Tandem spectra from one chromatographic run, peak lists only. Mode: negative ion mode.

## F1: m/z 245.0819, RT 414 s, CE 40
178.9918(28),
202.0634(25),
204.9902(23),
215.0077(29),
215.0347(298),
216.9890(29),
224.9955(21),
230.0582(829),
245.0818(999)

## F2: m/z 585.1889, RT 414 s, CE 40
112.9844(999),
180.9729(150),
210.9578(27),
222.7531(27),
248.9632(74),
300.9903(79),
313.2384(329),
381.2257(340),
449.2132(56),
545.0001(38)

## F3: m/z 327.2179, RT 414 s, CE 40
102.9475(289),
146.9376(347),
171.1040(77),
190.9280(173),
238.9922(77),
240.9895(187),
259.0029(121),
266.9902(79),
278.9915(170),
286.9947(96),
301.0063(79),
306.9869(456),
309.2120(118),
327.2180(999)

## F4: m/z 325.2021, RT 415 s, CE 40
125.0974(159),
155.1085(146),
183.0139(231),
209.1217(264),
228.9926(241),
256.9884(272),
257.1775(114),
264.9937(678),
276.9949(302),
284.9997(564),
301.0014(551),
304.9904(999),
307.1922(789),
325.2025(971)

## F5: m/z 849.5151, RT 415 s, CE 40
78.9582(394),
216.9136(558),
216.9404(999),
271.2317(292),
279.2345(204),
300.9783(287),
301.0090(252),
342.0647(190),
476.4319(221),
784.1343(204)

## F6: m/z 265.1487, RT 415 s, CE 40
79.9567(25),
96.9590(658),
112.9856(62),
128.9958(37),
176.9980(45),
178.9922(159),
197.0044(30),
204.9921(34),
216.9890(314),
221.1548(75),
224.9988(52),
244.9827(288),
245.0111(25),
265.1478(999)

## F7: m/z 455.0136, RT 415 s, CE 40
112.9846(323),
114.9894(96),
213.9822(999),
250.9671(74),
278.9885(110),
290.9897(87),
301.0017(248),
326.9915(199),
328.9872(81),
354.9852(129),
374.9940(238),
395.0003(246),
414.9908(329),
435.0018(289)

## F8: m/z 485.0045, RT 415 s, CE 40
183.0032(182),
186.9504(184),
290.9892(200),
300.9862(999),
316.9855(171),
336.9937(189),
358.9977(185),
376.9892(228),
378.9857(210),
396.9963(329),
404.9855(329),
424.9962(566),
444.9951(333),
465.0104(508)

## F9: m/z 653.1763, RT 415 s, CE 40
55.0149(270),
112.9551(262),
112.9854(647),
300.9977(999)

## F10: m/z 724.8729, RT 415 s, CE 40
216.2277(999),
216.2548(762),
300.9787(421),
384.2876(206)

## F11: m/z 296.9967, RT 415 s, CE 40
132.9811(56),
149.0102(78),
160.9774(87),
190.9947(50),
214.7626(335),
216.9928(40),
228.9883(289),
229.1826(41),
247.0029(39),
248.9953(158),
256.9883(364),
276.9886(368),
279.1996(35),
296.9960(999)

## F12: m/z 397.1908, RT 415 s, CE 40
199.1329(95),
240.9916(77),
255.1628(76),
267.1967(91),
290.9864(176),
301.0032(101),
328.9908(83),
336.9982(75),
349.1691(242),
351.1846(406),
356.9872(225),
376.9936(205),
395.1814(68),
397.1905(999)

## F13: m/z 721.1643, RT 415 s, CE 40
51.9409(109),
270.7451(125),
300.9880(999),
305.8401(139),
368.1128(126),
709.4675(170),
709.5909(234)

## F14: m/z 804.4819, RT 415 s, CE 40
64.0395(134),
78.9584(195),
255.2350(314),
255.2937(146),
281.2483(999),
300.9653(275),
301.0136(219),
614.0757(156)

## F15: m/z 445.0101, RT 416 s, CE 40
104.9538(259),
112.9846(716),
152.9964(187),
219.2172(389),
240.9344(157),
240.9913(137),
276.9945(135),
290.9889(175),
364.9968(383),
377.1933(387),
384.9950(327),
405.0011(340),
425.0026(462),
445.0038(999)

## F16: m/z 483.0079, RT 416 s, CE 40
148.9574(176),
215.0626(999),
215.0890(691),
290.9884(171),
300.9730(294),
301.0084(274),
312.9928(160),
374.9926(169),
382.9967(209),
402.9986(468),
422.9955(270),
442.9914(308),
463.0050(401),
483.0133(803)

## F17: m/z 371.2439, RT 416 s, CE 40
89.0423(190),
149.0092(344),
166.9248(161),
223.0283(999),
227.1677(314),
262.9946(146),
302.9849(537),
304.9831(508),
311.0005(231),
311.2245(170),
313.2380(850),
322.9975(214),
330.9886(442),
350.9951(706)

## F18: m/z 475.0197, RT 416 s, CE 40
213.8155(999),
290.9884(96),
300.9868(268),
302.9889(69),
326.9915(114),
346.9963(66),
354.9878(115),
374.9931(159),
394.9880(100),
407.2862(108),
414.9919(306),
435.0003(266),
439.1108(75),
455.0078(244)

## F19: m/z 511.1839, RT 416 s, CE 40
102.9556(739),
112.9843(333),
146.9624(239),
174.9553(507),
217.2242(499),
238.9311(353),
300.9977(188),
306.9228(256),
351.1856(389),
397.1912(999),
443.2033(260),
450.9962(208),
471.0094(249),
491.0111(248)

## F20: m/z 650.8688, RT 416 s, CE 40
135.9326(317),
137.1147(352),
146.9616(432),
166.9052(380),
174.0844(428),
174.9570(825),
191.9970(359),
242.9502(351),
261.0207(366),
301.0111(606),
313.2430(999),
314.2489(686),
536.4492(374),
627.1732(423)

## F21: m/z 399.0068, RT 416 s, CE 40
178.9935(146),
215.9395(320),
215.9663(717),
216.9911(170),
223.0012(137),
271.0014(185),
290.9917(522),
300.9884(298),
302.9877(228),
310.9953(148),
318.9869(560),
338.9940(938),
358.9922(937),
378.9947(999)

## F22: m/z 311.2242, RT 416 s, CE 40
146.9617(207),
147.9643(121),
171.1034(146),
172.1068(171),
174.9554(270),
175.9590(449),
183.1397(123),
202.1185(96),
212.1390(99),
216.9169(137),
216.9434(323),
226.1553(214),
291.9948(117),
294.2157(999)

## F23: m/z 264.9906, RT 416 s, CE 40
96.9589(759),
112.9860(95),
116.9962(46),
128.9961(33),
176.9978(55),
178.9915(184),
194.9895(41),
204.9927(54),
214.9955(55),
216.9890(431),
221.1582(76),
224.9998(86),
244.9877(393),
264.9943(999)

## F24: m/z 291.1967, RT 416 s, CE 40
86.9857(235),
112.9846(714),
154.9954(356),
187.0006(347),
202.9952(512),
204.9888(866),
223.0012(435),
230.9902(334),
240.9924(472),
250.9934(999),
263.1670(567),
270.9832(400),
271.0081(581),
273.1878(246)

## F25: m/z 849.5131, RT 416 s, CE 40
62.9190(212),
78.9582(356),
239.2871(231),
241.0129(323),
271.2308(508),
279.2366(336),
300.9777(999),
410.0536(247),
442.0455(278),
623.7737(304)

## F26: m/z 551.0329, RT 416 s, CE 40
64.9379(79),
84.0881(69),
195.1576(79),
215.0772(999),
300.9704(163),
301.0078(119),
346.9950(75),
471.0001(107),
511.0019(97),
522.4595(73)

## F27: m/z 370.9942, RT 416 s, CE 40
89.0421(201),
149.0087(316),
166.9254(190),
174.9570(127),
215.0592(275),
223.0278(686),
227.1639(321),
300.9879(126),
302.9907(323),
304.9819(369),
313.2382(457),
330.9884(308),
350.9945(483),
370.9965(999)

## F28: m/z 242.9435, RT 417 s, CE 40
118.9652(140),
146.9603(712),
160.9758(23),
174.9554(999),
202.9926(24),
214.9793(38)

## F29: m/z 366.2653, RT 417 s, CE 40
99.1168(15),
102.9759(15),
125.8990(15),
128.1455(15),
277.2570(34),
300.9973(107),
305.2491(104),
306.9854(21),
321.2478(65),
326.9902(19),
334.8892(17),
345.9903(21),
349.2391(74),
366.2655(999)

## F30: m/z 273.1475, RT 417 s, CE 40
116.9952(42),
140.9960(32),
166.9928(64),
169.0092(42),
185.0032(47),
203.1455(29),
204.9894(90),
205.1595(142),
212.9986(44),
216.9920(28),
232.9867(127),
233.0071(63),
252.9927(233),
273.1477(999)

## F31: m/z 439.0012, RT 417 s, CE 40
214.8662(616),
214.8924(546),
301.0055(210),
302.9875(121),
318.9977(127),
330.9819(197),
338.9890(149),
350.9900(176),
358.9964(332),
371.2509(229),
378.9924(424),
399.0008(391),
419.0020(349),
439.0023(999)

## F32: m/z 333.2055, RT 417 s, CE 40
112.9847(159),
193.0870(76),
216.9919(127),
252.9917(68),
263.1267(137),
264.9938(131),
265.1489(186),
266.9862(280),
292.9895(157),
304.9881(103),
312.9975(234),
315.1621(78),
315.2012(97),
333.2061(999)

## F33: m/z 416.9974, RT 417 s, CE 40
102.9561(149),
288.9912(131),
290.9872(317),
293.0037(117),
301.0053(181),
308.9989(190),
316.9891(126),
326.9873(112),
336.9955(265),
356.9892(540),
376.9930(483),
396.9997(581),
399.0627(999),
417.0014(989)

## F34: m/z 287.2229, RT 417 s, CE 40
113.0971(34),
116.9958(44),
154.9939(46),
178.9942(41),
190.9917(32),
206.9883(35),
216.9890(92),
218.9837(69),
226.9927(80),
238.9941(32),
246.9995(108),
266.9903(375),
269.2162(68),
287.2231(999)

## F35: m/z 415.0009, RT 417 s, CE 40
217.9916(388),
240.9924(77),
278.9904(80),
286.9980(106),
288.9919(72),
314.9890(124),
326.9924(221),
328.9897(230),
346.9913(136),
354.9933(282),
371.2296(73),
374.9981(397),
394.9941(428),
414.9987(999)

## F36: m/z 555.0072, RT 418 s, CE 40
54.0188(174),
68.9427(211),
130.9922(188),
195.0546(225),
269.2173(258),
301.0002(999),
495.0032(246),
515.0109(276),
535.0134(312)

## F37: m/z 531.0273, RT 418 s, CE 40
102.9483(77),
146.9388(114),
174.9572(65),
190.9311(72),
214.1158(999),
260.2200(63),
300.9863(264),
326.9884(63),
386.7762(64),
395.1771(61),
430.9943(61),
491.0061(80),
511.0202(107),
531.0215(232)

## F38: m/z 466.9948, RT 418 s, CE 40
96.9601(160),
112.9858(143),
214.1005(636),
214.1390(229),
290.9894(181),
300.9853(295),
338.9906(234),
340.9880(210),
378.9908(139),
386.9914(191),
406.9974(359),
426.9982(381),
447.0012(432),
466.9982(999)

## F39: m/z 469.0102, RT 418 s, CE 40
112.9857(391),
176.2048(103),
248.9647(107),
300.9939(430),
302.9913(145),
340.9968(121),
364.9890(117),
366.8742(122),
368.9843(182),
388.9940(307),
408.9998(391),
428.9899(295),
449.0052(440),
469.0088(999)

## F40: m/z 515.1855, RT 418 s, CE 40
112.9844(73),
118.9664(40),
146.9603(463),
174.9554(999),
213.9767(199),
242.9436(469),
300.9733(31),
310.9315(149),
311.2275(45),
333.2060(23),
379.2099(57),
414.9898(26),
435.0044(23),
455.0003(37)

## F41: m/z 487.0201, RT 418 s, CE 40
57.0337(165),
92.9955(92),
213.8591(261),
213.8848(999),
300.9902(380),
302.9885(128),
322.9958(78),
338.9922(122),
340.9865(107),
386.9919(138),
406.9934(148),
426.9940(194),
447.0057(272),
466.9987(345)

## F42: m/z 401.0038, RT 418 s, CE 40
112.9858(500),
264.9941(408),
266.9890(248),
290.9903(389),
300.9845(388),
312.9935(252),
314.9895(273),
320.9989(482),
333.2098(406),
340.9918(999),
352.9900(272),
360.9903(817),
371.2627(257),
380.9953(987)

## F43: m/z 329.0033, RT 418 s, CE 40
90.9332(80),
146.9240(81),
192.9301(101),
201.1154(84),
213.8615(176),
213.8871(688),
240.9885(332),
268.9890(372),
288.9892(557),
300.9758(81),
301.0133(100),
308.9962(475),
311.2266(98),
329.0025(999)

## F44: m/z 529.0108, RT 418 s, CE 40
59.0131(142),
81.0639(113),
214.2659(999),
293.2162(173),
301.0076(310),
428.9887(114),
448.9931(116),
468.9937(234),
489.0024(225),
509.0098(133),
529.0151(551)

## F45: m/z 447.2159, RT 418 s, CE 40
78.9579(110),
112.9845(119),
146.9602(421),
152.9949(228),
174.9553(999),
214.2481(45),
242.9433(494),
310.9310(66),
311.2222(51),
333.2041(44),
379.2098(89),
406.9879(50),
426.9968(46),
447.2137(94)

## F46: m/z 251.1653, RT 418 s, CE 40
112.9843(152),
114.9888(150),
116.9958(59),
182.9891(60),
190.9949(87),
195.1412(92),
202.9931(99),
207.1412(44),
211.0015(81),
223.1701(156),
230.9892(62),
231.0092(118),
233.1547(100),
251.1652(999)

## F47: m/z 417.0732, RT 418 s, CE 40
214.7711(562),
288.9930(100),
290.9844(243),
300.9733(93),
301.0128(96),
308.9986(99),
328.9858(102),
336.9925(89),
356.9895(334),
368.0613(113),
376.9937(387),
397.0003(367),
399.0625(880),
417.0791(999)

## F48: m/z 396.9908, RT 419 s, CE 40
240.9928(305),
288.9942(293),
290.9861(685),
300.9894(315),
306.9841(144),
308.9978(151),
316.9889(148),
328.9896(341),
329.2390(283),
336.9973(252),
349.1721(188),
351.1920(299),
356.9870(999),
376.9949(735)

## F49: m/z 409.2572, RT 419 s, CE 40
57.0338(135),
152.9974(116),
185.1546(306),
197.1568(118),
213.1872(241),
252.9900(93),
300.9902(249),
302.9911(158),
328.9921(95),
340.9909(205),
341.2696(607),
368.9884(244),
388.9937(428),
409.2573(999)

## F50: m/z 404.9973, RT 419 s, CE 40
240.9911(114),
266.9898(116),
276.9923(136),
278.9890(145),
300.9681(207),
301.0126(272),
304.9880(128),
316.9876(151),
324.9980(228),
337.2456(90),
344.9920(214),
364.9940(448),
384.9988(423),
405.0011(999)

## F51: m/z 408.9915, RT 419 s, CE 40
152.9963(143),
185.1569(288),
197.1570(178),
213.1889(293),
214.0973(307),
214.1233(999),
300.9972(475),
302.9893(178),
320.9995(157),
340.9904(233),
341.2701(704),
348.9967(156),
368.9886(444),
388.9947(482)

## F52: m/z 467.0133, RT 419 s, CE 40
96.9597(52),
108.9909(67),
189.0546(47),
213.7722(999),
300.9970(304),
338.9922(95),
340.9891(101),
406.9977(178),
426.9980(186),
447.0025(233)

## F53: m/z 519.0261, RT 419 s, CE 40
78.9585(179),
110.9758(506),
112.9853(199),
178.9492(276),
178.9652(254),
213.7773(999),
213.8135(224),
213.8809(206),
275.2065(164),
300.9939(452),
314.9848(157),
458.9949(281),
478.9949(342),
499.0109(457)

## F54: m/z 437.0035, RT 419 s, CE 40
146.9610(166),
164.9268(489),
174.9577(335),
290.9890(174),
300.9990(383),
306.9886(151),
326.9902(161),
328.9882(127),
336.9945(184),
356.9946(205),
376.9932(490),
397.0003(449),
416.9989(531),
437.0064(999)

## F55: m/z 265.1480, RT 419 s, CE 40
79.9568(19),
96.9589(672),
112.9846(69),
166.9936(17),
176.9964(19),
178.9919(135),
194.9890(22),
197.0029(27),
204.9928(19),
214.9941(19),
216.9888(226),
224.9995(54),
244.9873(207),
265.1481(999)

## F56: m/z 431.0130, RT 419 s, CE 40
130.9841(342),
158.9777(999),
226.9686(507),
264.9924(170),
266.9898(287),
300.9830(449),
302.9883(179),
304.9890(188),
314.9917(253),
324.9948(163),
350.9951(603),
370.9912(610),
390.9940(825),
410.9987(688)

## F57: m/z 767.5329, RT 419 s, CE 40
73.9084(361),
127.9407(409),
182.8876(485),
255.2355(908),
279.2360(999),
300.9701(912),
301.0072(793),
416.8752(586),
719.0499(439)

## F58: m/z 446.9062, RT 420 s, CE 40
78.9581(54),
112.9846(87),
118.9662(41),
146.9602(532),
152.9951(110),
174.9304(31),
174.9554(999),
242.9434(529),
300.9803(39),
310.9303(92),
311.2260(43),
379.2108(64),
406.9883(41),
426.9960(49)

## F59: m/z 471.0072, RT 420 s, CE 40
210.0905(107),
214.7709(363),
214.7968(999),
261.1021(114),
273.7737(100),
300.9796(247),
364.9889(118),
370.9908(180),
390.9917(297),
411.0016(168),
430.9965(310),
451.0060(356),
471.0085(908)

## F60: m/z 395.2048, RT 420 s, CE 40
96.9590(331),
102.9478(734),
146.9379(921),
190.9279(999),
240.9920(164),
255.0578(193),
258.9179(184),
301.0076(411),
314.9929(231),
326.9926(229),
328.9860(161),
334.9930(211),
354.9933(420),
374.9986(500)

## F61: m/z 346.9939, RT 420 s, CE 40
161.8151(32),
238.9953(53),
240.9900(181),
259.0020(43),
260.9986(32),
276.9918(54),
278.9845(171),
279.1575(299),
298.9956(65),
300.9907(63),
306.9868(341),
326.9938(307),
346.9921(999)

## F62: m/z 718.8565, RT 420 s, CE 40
56.9843(56),
78.0762(56),
140.1506(57),
187.1463(60),
213.8100(999),
255.0218(65),
300.9714(129),
301.0107(170),
585.6973(63)

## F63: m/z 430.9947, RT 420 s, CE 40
92.9950(246),
114.9888(311),
130.9834(392),
158.9774(984),
180.9904(240),
226.9682(578),
300.9899(975),
302.9893(392),
314.9893(238),
330.9845(268),
350.9935(578),
370.9926(717),
390.9954(999),
410.9955(696)

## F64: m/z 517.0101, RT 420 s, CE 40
112.9855(406),
146.9611(222),
174.9565(285),
176.9610(155),
214.1841(999),
214.2103(794),
300.9871(633),
313.2405(368),
381.2326(258),
388.9914(153),
436.9957(184),
456.9927(264),
476.9987(262),
497.0107(266)

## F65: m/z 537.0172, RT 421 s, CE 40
112.9847(404),
132.0321(87),
152.9968(133),
166.1285(84),
174.2113(96),
213.9203(390),
213.9465(999),
300.9646(112),
301.0068(324),
449.2234(83),
477.0105(145),
496.9980(91),
517.0143(185)

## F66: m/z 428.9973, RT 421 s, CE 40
89.0240(222),
100.1181(60),
112.9853(92),
157.0131(189),
225.0004(67),
252.9901(77),
290.9875(133),
300.9895(267),
302.9910(184),
340.9841(287),
368.9872(352),
388.9954(370),
408.9897(386),
428.9923(999)

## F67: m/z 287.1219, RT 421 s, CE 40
116.9954(42),
154.9937(47),
178.9935(35),
192.9913(33),
206.9897(33),
216.9917(74),
218.9871(71),
226.9923(88),
238.9951(32),
246.9995(85),
266.9908(330),
269.2157(40),
271.0908(120),
287.1223(999)

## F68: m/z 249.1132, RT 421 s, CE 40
112.9846(999),
180.9726(39),
228.9890(23),
249.1167(65)

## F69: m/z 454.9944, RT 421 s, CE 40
112.9858(240),
114.9899(130),
213.9410(100),
213.9653(999),
290.9903(112),
300.9731(172),
326.9894(135),
328.9853(136),
366.9888(100),
374.9946(239),
394.9962(221),
414.9977(283),
435.0054(235),
454.9968(694)

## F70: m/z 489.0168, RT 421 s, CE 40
146.9614(182),
148.9562(907),
187.2260(175),
214.9650(847),
214.9915(999),
216.9450(242),
284.9362(625),
301.0039(474),
314.9883(224),
380.9833(181),
388.9911(225),
428.9926(297),
449.0067(420),
469.0018(510)

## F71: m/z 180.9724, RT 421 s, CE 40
59.0126(28),
68.9945(24),
71.0128(33),
89.0233(38),
101.0233(42),
112.9845(999),
166.0262(20)

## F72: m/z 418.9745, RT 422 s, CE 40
118.9923(116),
168.9886(879),
196.9859(76),
215.2372(671),
218.9860(999),
264.9927(81),
268.9872(243),
290.9879(87),
301.0034(136),
338.9945(186),
350.9907(75),
358.9956(185),
378.9934(358),
399.0007(356)

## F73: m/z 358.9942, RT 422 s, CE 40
79.9561(496),
112.9856(292),
240.9909(183),
242.9897(143),
252.9905(269),
259.0027(155),
268.9870(151),
271.0027(179),
290.9858(880),
298.9959(165),
300.9987(269),
310.9976(201),
318.9874(790),
338.9948(999)

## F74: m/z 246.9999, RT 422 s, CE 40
79.9568(41),
110.9745(160),
130.9930(72),
140.9963(76),
150.9530(99),
178.9477(127),
178.9917(250),
179.1458(77),
198.9987(125),
206.9871(193),
214.1303(63),
214.1560(245),
226.9928(295),
247.0003(999)

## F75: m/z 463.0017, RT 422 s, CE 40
102.9480(367),
112.9848(312),
146.9394(419),
168.9903(438),
190.9285(328),
218.9891(596),
290.9896(225),
300.9971(659),
342.9865(262),
395.1749(999),
402.9933(669),
418.9789(605),
423.0001(572),
442.9997(503)

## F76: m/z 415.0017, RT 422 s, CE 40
213.7517(999),
240.9911(123),
278.9879(79),
279.1575(298),
300.9713(117),
301.0100(130),
314.9918(121),
326.9919(153),
328.9828(254),
354.9930(157),
374.9974(243),
394.9294(100),
394.9948(386),
414.9965(855)

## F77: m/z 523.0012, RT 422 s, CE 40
61.0314(231),
112.9855(999),
114.9898(352),
213.7786(366),
213.8138(247),
295.2306(426),
300.9916(917),
323.7630(274),
374.9966(300),
482.9911(343),
502.9995(462)

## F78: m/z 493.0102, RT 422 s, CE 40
78.9578(999),
152.9967(252),
171.0078(274),
174.9580(88),
215.7718(688),
240.9930(101),
288.9418(225),
300.9950(240),
364.9904(91),
392.9865(104),
412.9910(187),
433.0027(207),
453.0039(238),
473.0091(200)

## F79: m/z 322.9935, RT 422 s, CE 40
78.9588(173),
186.9402(132),
213.8402(617),
213.8663(988),
216.9885(409),
235.0021(219),
252.9921(162),
254.9895(254),
262.9968(214),
277.1830(284),
282.9857(377),
300.9958(452),
302.9930(999),
305.2145(133)

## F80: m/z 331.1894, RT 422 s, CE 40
139.1134(127),
207.1019(127),
213.8033(999),
216.9922(148),
233.1192(155),
240.9913(104),
244.9863(137),
250.9943(93),
262.9936(121),
271.0002(106),
290.9920(706),
300.9707(108),
301.0108(120),
310.9921(432)

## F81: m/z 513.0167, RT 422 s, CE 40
87.8721(107),
104.9539(397),
110.9754(133),
112.9855(463),
120.0474(126),
240.9320(297),
300.9983(999),
392.9998(136),
433.0134(148),
452.9976(261),
472.9975(247),
493.0150(260),
513.0150(483)

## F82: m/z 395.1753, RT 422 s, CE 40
102.9478(325),
146.9377(400),
190.9277(434),
193.0871(128),
214.7682(157),
214.8071(87),
240.9921(77),
300.9927(105),
314.9903(76),
326.9918(80),
334.9968(150),
354.9924(158),
374.9991(238),
395.1732(999)

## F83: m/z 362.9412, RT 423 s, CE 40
114.9891(144),
130.9827(456),
140.9970(57),
158.9778(999),
213.9576(729),
226.9665(428),
256.9870(91),
266.9908(68),
283.0038(80),
300.9861(183),
302.9917(226),
314.9901(89),
322.9927(285),
342.9980(277)

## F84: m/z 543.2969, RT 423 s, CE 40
59.0127(194),
87.0447(37),
149.0967(92),
177.1282(62),
203.1097(38),
213.9596(123),
213.9855(77),
221.0958(29),
221.1180(742),
291.1604(75),
300.9847(60),
339.1846(26),
381.1974(26),
543.2970(999)

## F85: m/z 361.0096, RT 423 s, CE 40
89.0233(705),
112.9853(112),
157.0112(580),
214.9093(999),
252.9923(308),
254.9894(158),
266.9899(127),
273.0008(231),
280.9891(188),
290.9915(232),
293.1821(192),
300.9907(529),
320.9962(418),
340.9926(662)

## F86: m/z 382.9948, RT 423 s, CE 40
110.9746(737),
150.9543(158),
178.9494(263),
178.9643(294),
266.9892(167),
300.9724(249),
302.9885(193),
314.9922(233),
315.1940(329),
316.9845(150),
322.9971(228),
342.9883(220),
362.9969(402),
382.9914(999)

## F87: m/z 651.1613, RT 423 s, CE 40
174.9570(257),
238.1030(162),
242.9437(205),
300.9607(356),
301.0026(999)

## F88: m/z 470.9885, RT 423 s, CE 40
96.9596(557),
214.0433(315),
214.0823(999),
214.1147(192),
249.8941(162),
266.9873(237),
300.9924(448),
302.9904(176),
350.9901(295),
364.9875(188),
371.0046(182),
411.0032(320),
430.9889(283),
451.0021(514)

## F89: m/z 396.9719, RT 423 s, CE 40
96.9595(219),
192.9299(184),
230.9889(262),
240.9925(236),
288.9954(277),
290.9859(616),
301.0016(651),
308.9979(161),
328.9862(201),
329.1775(158),
330.9795(999),
336.9960(205),
356.9876(760),
376.9925(828)

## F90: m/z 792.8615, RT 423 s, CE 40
79.9779(111),
81.9404(117),
188.0508(111),
216.8332(999),
300.9988(329),
451.0843(142)

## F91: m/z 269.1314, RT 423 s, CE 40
62.9630(965),
116.9955(52),
132.9789(46),
154.9930(58),
182.9889(37),
201.1506(37),
207.1773(73),
214.1625(370),
220.9840(41),
228.9887(274),
240.9926(70),
248.9968(231),
251.1687(95),
269.1348(999)

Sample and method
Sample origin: Triticum aestivum
Mass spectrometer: Thermo Q Exactive HF-X Orbitrap
Material: grain
Strain: Zhoumai 22
Extract: 80% methanol
Method: negative polarity, C18
Sample: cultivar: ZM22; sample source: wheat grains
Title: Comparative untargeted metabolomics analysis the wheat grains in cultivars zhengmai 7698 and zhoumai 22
